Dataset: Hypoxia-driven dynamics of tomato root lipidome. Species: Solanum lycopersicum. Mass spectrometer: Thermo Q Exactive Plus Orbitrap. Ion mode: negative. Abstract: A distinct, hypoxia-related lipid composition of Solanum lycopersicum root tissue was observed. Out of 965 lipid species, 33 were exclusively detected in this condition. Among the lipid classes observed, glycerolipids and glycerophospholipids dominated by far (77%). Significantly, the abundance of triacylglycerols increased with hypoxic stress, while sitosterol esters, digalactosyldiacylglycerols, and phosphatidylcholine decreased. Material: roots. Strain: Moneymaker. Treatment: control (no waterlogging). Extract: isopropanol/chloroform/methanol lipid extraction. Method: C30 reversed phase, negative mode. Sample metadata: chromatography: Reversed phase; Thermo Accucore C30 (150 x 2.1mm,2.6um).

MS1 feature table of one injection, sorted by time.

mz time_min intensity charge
159.065 1.00 8.2e5 -
274.963 1.00 7.8e5 -
158.977 1.00 7.1e5 -
184.857 1.00 7.1e5 -
381.105 1.00 7.0e5 -
192.889 1.00 6.7e5 -
283.155 1.00 6.4e5 -
157.011 1.00 6.1e5 -
268.907 1.00 6.1e5 -
277.065 1.00 6.0e5 -
147.055 1.00 5.8e5 -
171.065 1.00 5.6e5 -
115.039 1.00 5.6e5 -
243.124 1.00 5.4e5 -
177.055 1.00 5.3e5 -
172.097 1.00 5.2e5 -
140.867 1.00 5.2e5 -
147.065 1.00 5.0e5 -
271.155 1.00 4.9e5 -
179.034 1.00 4.6e5 -
186.929 1.00 4.5e5 -
227.092 1.00 4.5e5 -
315.144 1.00 4.4e5 -
177.012 1.00 4.2e5 -
569.245 1.00 4.0e5 -
355.177 1.00 4.0e5 -
297.135 1.00 3.9e5 -
231.087 1.00 3.9e5 -
225.149 1.00 3.8e5 -
103.039 1.00 3.5e5 -
583.261 1.00 3.5e5 -
343.140 1.00 3.5e5 -
307.113 1.00 3.4e5 -
301.130 1.00 3.4e5 -
263.050 1.00 3.4e5 -
177.019 1.00 3.2e5 -
158.081 1.00 3.1e5 -
337.151 1.00 3.1e5 -
305.006 1.00 3.1e5 -
229.108 1.00 3.0e5 -
267.124 1.00 3.0e5 -
245.139 1.00 2.9e5 -
209.094 1.00 2.9e5 -
214.145 1.00 2.9e5 -
259.119 1.00 2.6e5 -
163.024 1.00 2.5e5 -
217.108 1.03 8.8e5 -
360.176 1.03 8.8e5 -
144.044 1.03 8.4e5 -
331.113 1.03 8.3e5 -
355.111 1.03 8.0e5 -
259.055 1.03 7.7e5 -
379.134 1.03 7.5e5 -
197.081 1.03 7.2e5 -
425.255 1.03 7.0e5 -
441.250 1.03 6.9e5 -
389.154 1.03 6.9e5 -
329.097 1.03 6.7e5 -
259.065 1.03 6.7e5 -
493.229 1.03 6.6e5 -
112.939 1.03 6.6e5 -
297.171 1.03 6.5e5 -
189.113 1.03 6.3e5 -
459.260 1.03 6.3e5 -
289.102 1.03 6.2e5 -
143.070 1.03 6.1e5 -
217.044 1.03 6.0e5 -
611.256 1.03 6.0e5 -
130.943 1.03 5.6e5 -
194.927 1.03 5.5e5 -
311.187 1.03 5.5e5 -
241.087 1.03 5.4e5 -
238.072 1.03 5.2e5 -
245.103 1.03 5.2e5 -
213.113 1.03 5.2e5 -
273.135 1.03 4.8e5 -
253.103 1.03 4.7e5 -
180.921 1.03 4.6e5 -
249.062 1.03 4.5e5 -
397.223 1.03 4.4e5 -
332.144 1.03 4.3e5 -
239.077 1.03 4.3e5 -
285.171 1.03 4.2e5 -
257.139 1.03 4.1e5 -
431.229 1.03 4.1e5 -
317.097 1.03 4.1e5 -
513.119 1.03 4.0e5 -
346.159 1.03 3.9e5 -
371.208 1.03 3.9e5 -
341.197 1.03 3.8e5 -
427.170 1.03 3.7e5 -
189.076 1.03 3.7e5 -
257.103 1.03 3.6e5 -
235.097 1.03 3.5e5 -
423.239 1.03 3.5e5 -
373.187 1.03 3.4e5 -
401.154 1.03 3.3e5 -
325.166 1.03 3.2e5 -
415.235 1.03 3.2e5 -
161.081 1.03 3.2e5 -
